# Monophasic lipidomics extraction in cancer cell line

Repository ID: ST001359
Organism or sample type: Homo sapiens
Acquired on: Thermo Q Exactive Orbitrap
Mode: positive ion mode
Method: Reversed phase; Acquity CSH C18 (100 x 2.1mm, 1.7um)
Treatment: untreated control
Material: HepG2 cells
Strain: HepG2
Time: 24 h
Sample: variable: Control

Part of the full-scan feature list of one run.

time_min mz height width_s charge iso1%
8.92 582.508 2.3e6 12 1 35
8.92 865.578 9.2e5 4 - -
8.92 917.614 7.4e5 9 - -
8.92 667.507 5.2e5 15 - -
8.93 834.598 4.6e6 7 1 43
8.93 882.608 3.1e6 5 1 52
8.93 888.646 2.5e6 7 1 63
8.93 868.542 8.1e5 5 - -
8.93 667.511 4.7e5 12 - -
8.93 383.331 2.6e5 5 - -
8.95 828.573 1.1e6 9 1 53
8.95 755.603 1.0e6 5 - -
8.95 932.573 7.3e5 6 - -
8.95 880.546 5.8e5 6 - -
8.95 850.572 4.3e5 6 - -
8.95 726.541 4.2e5 4 - -
8.95 760.046 3.4e5 4 - -
8.95 847.692 3.3e5 11 - -
8.97 820.582 3.7e6 7 1 47
8.97 866.590 2.2e6 9 1 47
8.97 892.671 2.0e6 5 1 50
8.97 920.624 1.7e6 4 - -
8.97 546.524 1.5e6 5 1 45
8.97 844.587 7.6e5 7 1 50
8.97 860.478 6.8e5 4 - -
8.97 703.577 5.1e5 22 - -
8.97 675.494 2.5e5 7 - -
8.99 577.519 5.6e6 7 1 47
8.99 759.637 3.3e6 6 - -
8.99 564.535 3.1e6 5 1 48
8.99 805.644 2.0e6 5 1 49
8.99 577.493 1.9e6 6 1 39
8.99 848.613 1.6e6 5 1 38
8.99 710.590 1.0e6 5 1 54
8.99 819.661 9.1e5 5 1 64
8.99 778.613 8.3e5 9 - -
9.01 795.608 1.8e6 5 - -
9.01 913.576 1.1e6 6 1 66
9.01 632.526 5.3e5 6 - -
9.01 573.488 2.6e5 6 - -
9.02 608.525 2.1e6 13 1 38
9.02 775.529 9.1e5 15 - -
9.04 627.535 5.7e6 5 1 46
9.04 855.658 3.1e6 5 1 59
9.04 883.689 5.7e5 4 - -
9.04 915.666 3.9e5 7 - -
9.04 704.578 2.5e5 10 - -
9.06 603.535 4.3e6 7 1 49
9.06 869.674 1.4e6 6 1 52
9.06 603.509 1.3e6 7 1 49
9.06 806.510 9.7e5 6 1 67
9.06 658.541 5.4e5 10 - -
9.06 341.305 2.9e5 4 - -
9.06 756.589 2.4e5 6 - -
9.06 808.666 2.3e5 4 - -
9.08 816.576 3.4e6 26 1 53
9.08 820.621 2.4e6 6 1 57
9.08 806.568 2.2e6 6 1 47
9.08 778.558 2.1e6 10 1 46
9.08 831.657 1.9e6 9 1 55
9.08 960.654 4.1e5 5 - -
9.08 826.676 4.0e5 4 - -
9.09 778.590 3.5e6 6 1 65
9.09 845.673 8.4e5 10 - -
9.09 782.512 8.1e5 16 1 59
9.09 269.100 6.7e5 194 - -
9.09 804.576 6.3e5 13 1 45
9.09 777.646 5.7e5 4 - -
9.09 881.673 4.7e5 4 - -
9.09 876.650 4.6e5 4 1 55
9.09 846.636 3.9e5 4 - -
9.09 684.557 2.3e5 5 - -
9.11 829.679 5.1e6 5 1 52
9.11 803.662 2.4e6 6 1 57
9.11 785.653 1.2e6 9 - -
9.11 904.673 1.1e6 4 1 51
9.11 736.544 6.7e5 5 1 52
9.11 754.619 5.1e5 5 - -
9.11 707.492 4.8e5 10 - -
9.11 708.512 3.2e5 5 - -
9.11 978.456 3.2e5 16 - -
9.11 526.432 2.6e5 29 - -
9.11 685.437 2.4e5 4 - -
9.11 580.603 2.3e5 16 - -
9.11 721.511 2.2e5 5 - -
9.11 722.527 2.2e5 9 - -
9.11 638.573 2.1e5 19 - -
9.13 910.492 3.9e5 6 1 64
9.13 838.553 3.1e5 11 - -
9.13 907.562 2.5e5 5 - -
9.13 835.669 2.1e5 9 - -
9.13 823.638 2.0e5 9 - -
9.13 528.499 2.0e5 17 - -
9.15 657.582 3.0e6 5 1 44
9.15 552.535 2.4e6 4 1 33
9.15 939.594 2.3e6 5 1 51
9.15 534.525 1.1e6 5 1 51
9.15 639.638 4.0e5 5 - -
9.15 818.639 3.5e5 12 - -
9.15 887.659 3.4e5 10 - -
9.15 904.604 2.9e5 7 - -
9.15 936.695 2.5e5 4 - -
9.15 860.479 2.4e5 7 - -
9.15 812.014 2.2e5 11 - -
9.17 834.598 2.9e6 7 1 56
9.17 917.612 1.5e6 5 1 57
9.17 584.573 1.3e6 5 1 36
9.17 562.517 1.2e6 5 1 34
9.17 894.559 1.1e6 7 1 52
9.17 932.574 7.2e5 7 1 56
9.17 813.557 6.7e5 9 - -
9.17 522.522 6.5e5 4 - -
9.17 653.593 4.6e5 6 - -
9.17 598.591 3.8e5 4 - -
9.17 955.562 3.4e5 4 - -
9.17 775.169 3.3e5 9 - -
9.17 899.720 2.5e5 6 - -
9.17 954.555 2.4e5 6 - -
9.17 925.677 2.4e5 10 - -
9.17 870.600 2.1e5 4 - -
9.17 858.595 2.0e5 4 - -
9.18 706.539 4.6e6 9 1 43
9.18 794.606 3.5e6 5 1 51
9.18 627.640 2.7e6 5 1 45
9.18 774.527 1.9e6 18 - -
9.18 641.655 8.3e5 5 1 34
9.18 1080.064 7.9e5 4 - -
9.18 813.540 6.2e5 9 - -
9.18 774.505 6.0e5 14 - -
9.18 570.509 5.7e5 6 1 35
9.18 860.614 5.5e5 11 1 47
9.18 861.704 3.9e5 17 1 40
9.18 568.567 3.3e5 17 1 45
9.18 774.485 3.3e5 6 - -
9.18 878.593 3.0e5 5 - -
9.18 728.524 2.9e5 5 1 52
9.18 879.591 2.7e5 9 - -
9.18 281.165 2.7e5 26 - -
9.20 776.560 4.6e6 4 1 53
9.20 820.621 2.8e6 5 1 42
9.20 1010.710 1.7e6 4 1 50
9.20 811.667 1.7e6 5 - -
9.20 970.720 1.4e6 4 1 74
9.20 774.542 1.2e6 19 1 49
9.20 1112.649 7.7e5 5 1 66
9.20 646.613 6.6e5 4 1 40
9.20 1090.670 5.9e5 5 1 84
9.20 664.624 5.5e5 4 1 48
9.20 826.676 5.0e5 4 - -
9.20 1050.678 4.5e5 5 - -
9.20 798.541 4.0e5 5 - -
9.20 629.552 3.9e5 7 1 53
9.20 788.517 3.6e5 18 1 62
9.20 916.540 3.0e5 7 - -
9.22 822.596 2.1e6 9 1 44
9.22 920.577 4.2e5 10 1 39
9.22 1076.435 3.3e5 12 - -
9.22 490.499 3.2e5 5 - -
9.22 638.609 3.0e5 8 - -
9.22 1121.997 2.9e5 29 - -
9.22 846.638 2.6e5 5 - -
9.22 887.721 2.3e5 11 - -
9.22 819.640 2.2e5 7 - -
9.24 1042.671 2.5e6 5 1 64
9.24 726.544 1.9e6 5 1 34
9.24 962.714 1.7e6 6 1 66
9.24 850.631 1.5e6 8 1 43
9.24 806.569 1.1e6 5 - -
9.24 782.605 6.2e5 6 1 53
9.24 984.694 5.4e5 8 1 47
9.24 832.586 4.8e5 6 1 47
9.24 944.703 4.3e5 5 - -
9.24 1086.633 3.5e5 5 - -
9.25 747.639 3.4e6 6 1 52
9.25 596.526 8.1e5 6 1 32
9.25 806.626 6.9e5 5 1 49
9.25 857.674 3.9e5 7 1 68
9.25 730.576 3.4e5 4 1 40
9.25 1064.653 2.9e5 4 - -
9.25 768.587 2.5e5 7 - -
9.27 778.535 4.0e6 5 1 46
9.27 922.638 4.7e5 6 1 66
9.27 843.658 4.7e5 4 1 74
9.27 794.512 3.2e5 5 - -
9.27 615.535 3.1e5 5 1 47
9.27 1126.731 2.8e5 5 1 65
9.27 927.592 2.2e5 4 - -
9.27 742.619 2.0e5 5 - -
9.29 759.638 2.6e6 6 - -
9.29 898.495 7.9e5 5 1 52
9.29 584.561 3.8e5 7 1 47
9.29 882.561 3.6e5 8 - -
9.29 761.645 3.3e5 6 - -
9.29 823.670 3.2e5 5 - -
9.30 752.561 2.1e6 7 1 44
9.30 784.663 3.3e5 4 - -
9.30 946.719 3.1e5 4 - -
9.30 618.584 2.2e5 5 - -
9.30 817.723 2.2e5 3 - -
9.32 550.629 5.7e6 8 1 45
